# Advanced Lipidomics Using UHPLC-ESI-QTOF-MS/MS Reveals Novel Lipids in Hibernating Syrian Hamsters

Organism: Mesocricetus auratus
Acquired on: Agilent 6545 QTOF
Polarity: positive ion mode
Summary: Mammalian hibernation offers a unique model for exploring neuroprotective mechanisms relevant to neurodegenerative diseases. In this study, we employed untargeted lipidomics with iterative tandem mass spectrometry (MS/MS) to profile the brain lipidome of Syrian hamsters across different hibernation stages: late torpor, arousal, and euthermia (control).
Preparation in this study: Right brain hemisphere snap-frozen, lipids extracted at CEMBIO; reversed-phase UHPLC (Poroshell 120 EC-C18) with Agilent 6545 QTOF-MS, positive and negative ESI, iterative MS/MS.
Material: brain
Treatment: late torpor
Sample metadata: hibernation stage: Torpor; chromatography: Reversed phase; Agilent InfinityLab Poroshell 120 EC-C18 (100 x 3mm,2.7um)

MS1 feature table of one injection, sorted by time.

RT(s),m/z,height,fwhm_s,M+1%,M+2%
978,343.131,5.4e2,12,-,-
978,223.180,4.9e2,7,-,-
978,673.530,4.8e2,13,-,-
979,621.520,7.6e2,253,-,-
979,227.217,7.5e2,57,-,-
979,703.536,6.0e2,21,-,-
979,457.287,5.0e2,7,-,-
979,240.231,4.9e2,13,-,-
979,408.960,4.7e2,10,-,-
980,464.994,1.9e3,343,-,-
980,480.989,1.3e3,344,-,-
980,168.152,6.7e2,9,-,-
980,200.164,6.0e2,13,-,-
980,436.387,5.3e2,12,-,-
980,213.159,4.8e2,8,-,-
980,325.981,4.7e2,5,-,-
980,771.960,4.5e2,8,-,-
981,131.006,2.1e3,347,-,-
981,388.317,1.3e3,357,-,-
981,137.108,6.1e2,50,-,-
981,379.280,6.1e2,15,-,-
981,852.787,4.9e2,5,-,-
982,199.187,7.3e2,32,-,-
982,453.166,6.6e2,221,-,-
982,538.948,6.5e2,13,-,-
982,136.112,6.5e2,58,-,-
982,311.183,5.9e2,16,-,-
982,458.323,5.5e2,10,-,-
982,506.959,5.5e2,148,-,-
982,306.306,5.4e2,14,-,-
982,442.338,4.9e2,11,-,-
982,824.762,4.6e2,19,-,-
983,506.390,1.6e3,415,-,-
983,400.345,1.2e3,325,-,-
983,327.002,1.0e3,341,-,-
983,676.984,7.6e2,223,-,-
983,351.037,4.8e2,9,-,-
984,961.891,1.1e3,22,68,-
984,329.019,8.5e2,276,-,-
984,742.993,8.3e2,277,-,-
984,866.800,6.1e2,60,-,-
984,715.011,6.0e2,71,-,-
984,349.020,5.7e2,28,-,-
984,270.315,5.0e2,12,-,-
985,465.388,9.0e2,26,-,-
985,172.133,5.4e2,22,-,-
986,228.196,7.3e2,17,-,-
986,109.077,4.9e2,8,-,-
986,414.981,4.6e2,10,-,-
987,271.973,1.0e3,290,-,-
987,313.024,9.8e2,210,-,-
987,771.022,5.9e2,9,-,-
987,103.087,5.0e2,14,-,-
987,378.331,4.9e2,38,-,-
988,116.107,7.8e2,42,-,-
988,651.647,5.6e2,13,-,-
988,895.851,4.9e2,17,-,-
988,157.975,6.9e2,69,-,-
988,498.401,5.8e2,74,-,-
988,838.769,5.2e2,24,-,-
988,370.432,4.9e2,8,-,-
988,733.548,4.7e2,12,-,-
988,383.214,4.6e2,8,-,-
989,337.179,7.5e2,105,-,-
989,381.340,7.2e2,103,-,-
989,550.628,6.5e2,155,-,-
989,187.032,6.3e2,22,-,-
989,454.374,5.7e2,49,-,-
989,760.578,5.6e2,65,-,-
989,282.254,5.0e2,12,-,-
989,301.207,4.6e2,8,-,-
990,395.356,1.1e3,350,-,-
990,364.342,8.5e2,348,-,-
990,433.284,8.1e2,344,-,-
990,199.186,8.1e2,10,-,-
990,457.411,7.9e2,253,-,-
990,585.445,5.8e2,33,-,-
990,759.653,5.7e2,20,-,-
990,436.383,5.2e2,13,-,-
991,300.289,6.6e2,25,-,-
991,162.113,6.2e2,83,-,-
991,927.003,5.4e2,21,-,-
991,453.347,4.9e2,9,-,-
991,424.955,4.5e2,19,-,-
992,562.992,1.9e3,342,-,-
992,608.385,9.5e2,352,-,-
992,177.014,6.5e2,40,-,-
992,987.907,6.5e2,26,87,-
992,184.133,5.9e2,25,-,-
992,604.974,5.8e2,21,-,-
992,466.368,5.7e2,20,-,-
992,944.911,5.3e2,14,-,-
992,565.966,5.3e2,63,-,-
992,128.089,4.8e2,11,-,-
992,280.996,4.8e2,26,-,-
992,824.516,4.8e2,16,-,-
992,726.998,4.7e2,36,-,-
992,361.365,4.6e2,12,-,-
993,457.289,5.5e2,11,-,-
993,586.459,5.4e2,8,-,-
993,344.298,5.3e2,20,-,-
993,746.978,5.2e2,10,-,-
993,773.642,4.6e2,8,-,-
994,112.112,3.7e3,367,-,-
994,484.411,6.4e2,53,-,-
994,334.223,5.2e2,68,-,-
994,606.458,5.0e2,11,-,-
994,553.530,4.5e2,12,-,-
995,101.060,6.1e2,52,-,-
995,251.185,5.9e2,16,-,-
995,222.151,5.6e2,11,-,-
995,528.409,5.4e2,13,-,-
995,528.436,5.3e2,29,-,-
995,458.325,5.2e2,9,-,-
996,269.035,2.7e3,345,-,-
996,285.030,1.2e3,298,-,-
996,393.007,8.9e2,283,-,-
996,547.999,5.3e2,11,-,-
996,879.811,4.9e2,21,-,-
997,297.986,7.1e2,164,-,-
997,179.035,5.8e2,20,-,-
997,550.988,5.6e2,6,-,-
998,242.007,1.1e3,286,-,-
998,272.259,9.1e2,348,-,-
998,813.010,7.6e2,284,-,-
998,167.964,7.0e2,87,-,-
998,430.294,6.5e2,7,-,-
998,689.523,6.5e2,52,-,-
998,358.367,6.2e2,53,-,-
998,284.180,6.1e2,14,-,-
998,829.006,6.1e2,16,-,-
998,267.053,5.4e2,14,-,-
998,402.234,5.4e2,19,-,-
998,166.123,5.1e2,15,-,-
998,423.980,4.8e2,6,-,-
998,500.380,4.5e2,11,-,-
999,519.003,8.9e2,323,-,-
999,392.355,6.4e2,24,-,-
1000,393.298,7.5e2,198,-,-
1000,361.223,5.8e2,55,-,-
1000,372.347,5.0e2,12,-,-
1000,179.118,4.9e2,8,-,-
1000,632.997,4.9e2,6,-,-
1000,624.619,4.6e2,17,-,-
1001,432.280,3.1e3,435,-,-
1001,117.147,8.9e2,107,-,-
1001,371.229,7.2e2,136,-,-
1001,103.956,7.0e2,86,-,-
1001,553.371,7.0e2,106,-,-
1001,703.539,5.7e2,8,-,-
1001,850.988,5.6e2,126,-,-
1001,123.092,5.5e2,30,-,-
1001,590.533,5.3e2,15,-,-
1001,726.997,5.0e2,9,-,-
1001,699.016,5.0e2,17,-,-
1001,525.015,4.9e2,27,-,-
1001,195.186,4.8e2,7,-,-
1002,151.122,5.7e2,47,-,-
1002,809.735,5.3e2,17,-,-
1003,421.004,2.0e3,337,-,-
1003,351.194,6.4e2,48,-,-
1003,351.038,5.4e2,7,-,-
1004,213.045,1.3e3,326,-,-
1004,673.025,7.4e2,137,-,-
1004,586.465,6.2e2,61,-,-
1004,238.987,6.0e2,11,-,-
1004,116.107,5.6e2,25,-,-
1004,451.973,5.6e2,14,-,-
1004,214.012,4.8e2,20,-,-
1004,922.868,4.7e2,16,-,-
1005,645.497,8.7e2,331,-,-
1005,339.038,5.3e2,15,-,-
1005,137.108,5.2e2,21,-,-
1005,341.230,5.1e2,11,-,-
1005,565.362,4.9e2,29,-,-
1006,283.175,2.8e3,423,-,-
1006,465.388,8.6e2,8,-,-
1006,430.292,6.3e2,4,-,-
1006,440.382,4.7e2,10,-,-
1007,126.128,2.8e3,367,-,-
1007,391.351,1.9e3,422,-,-
1007,496.983,6.7e2,96,-,-
1007,122.096,5.5e2,21,-,-
1008,169.133,9.4e2,178,-,-
1008,893.827,5.4e2,45,-,-
1008,697.652,4.8e2,46,-,-
1009,550.989,5.1e2,50,-,-
1009,538.947,5.0e2,11,-,-
1009,228.020,5.0e2,8,-,-
1009,744.946,5.0e2,16,-,-
1009,458.326,4.8e2,8,-,-
1010,392.990,1.3e3,88,-,-
1010,110.084,9.4e2,12,-,-
1010,617.008,6.0e2,34,-,-
1010,321.227,5.2e2,39,-,-
1011,169.170,1.4e3,379,-,-
1011,409.003,7.1e2,94,-,-
1011,355.033,5.9e2,10,-,-
1011,911.008,5.8e2,15,-,-
1011,361.365,5.5e2,16,-,-
